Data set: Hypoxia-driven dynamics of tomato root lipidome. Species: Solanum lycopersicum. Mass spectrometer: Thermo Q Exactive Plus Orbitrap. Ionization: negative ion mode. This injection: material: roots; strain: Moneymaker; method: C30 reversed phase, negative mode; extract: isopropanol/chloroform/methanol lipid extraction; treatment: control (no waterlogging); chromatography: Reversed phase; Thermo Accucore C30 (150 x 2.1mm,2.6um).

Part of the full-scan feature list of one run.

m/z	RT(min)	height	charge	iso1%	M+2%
327.1453	1.02	1.2e5	-	-	-
128.0340	1.02	1.1e5	-	-	-
357.1560	1.02	1.1e5	-	-	-
459.2241	1.02	1.1e5	-	-	-
289.1660	1.02	9.7e4	-	-	-
183.1019	1.04	4.9e5	-	-	-
241.0870	1.04	4.9e5	-	-	-
497.2244	1.04	3.9e5	-	-	-
297.1709	1.04	3.8e5	-	-	-
301.1659	1.04	3.4e5	-	-	-
363.1668	1.04	3.1e5	-	-	-
305.1179	1.04	3.0e5	-	-	-
311.1867	1.04	2.9e5	-	-	-
307.1552	1.04	2.6e5	-	-	-
135.0440	1.04	2.6e5	-	-	-
315.1815	1.04	2.5e5	-	-	-
197.1177	1.04	1.7e5	-	-	-
307.1917	1.04	1.5e5	-	-	-
153.0911	1.04	1.5e5	-	-	-
329.1972	1.04	1.4e5	-	-	-
287.1866	1.04	1.4e5	-	-	-
291.0700	1.04	1.1e5	-	-	-
353.1971	1.04	1.1e5	-	-	-
181.0863	1.07	4.9e5	-	-	-
152.0343	1.07	4.0e5	-	-	-
199.1333	1.07	3.2e5	-	-	-
125.0959	1.07	2.2e5	-	-	-
150.0008	1.07	2.0e5	-	-	-
146.9224	1.07	1.8e5	-	-	-
683.3500	1.07	1.1e5	-	-	-
313.2024	1.07	9.7e4	-	-	-
192.1023	1.10	3.0e5	-	-	-
185.1175	1.10	3.0e5	-	-	-
248.1655	1.10	1.8e5	-	-	-
217.1441	1.10	1.5e5	-	-	-
259.1916	1.10	7.6e4	-	-	-
299.1501	1.12	3.2e5	-	-	-
193.0345	1.12	5.9e4	-	-	-
421.2082	1.15	4.8e5	-	-	-
243.1600	1.15	4.1e5	-	-	-
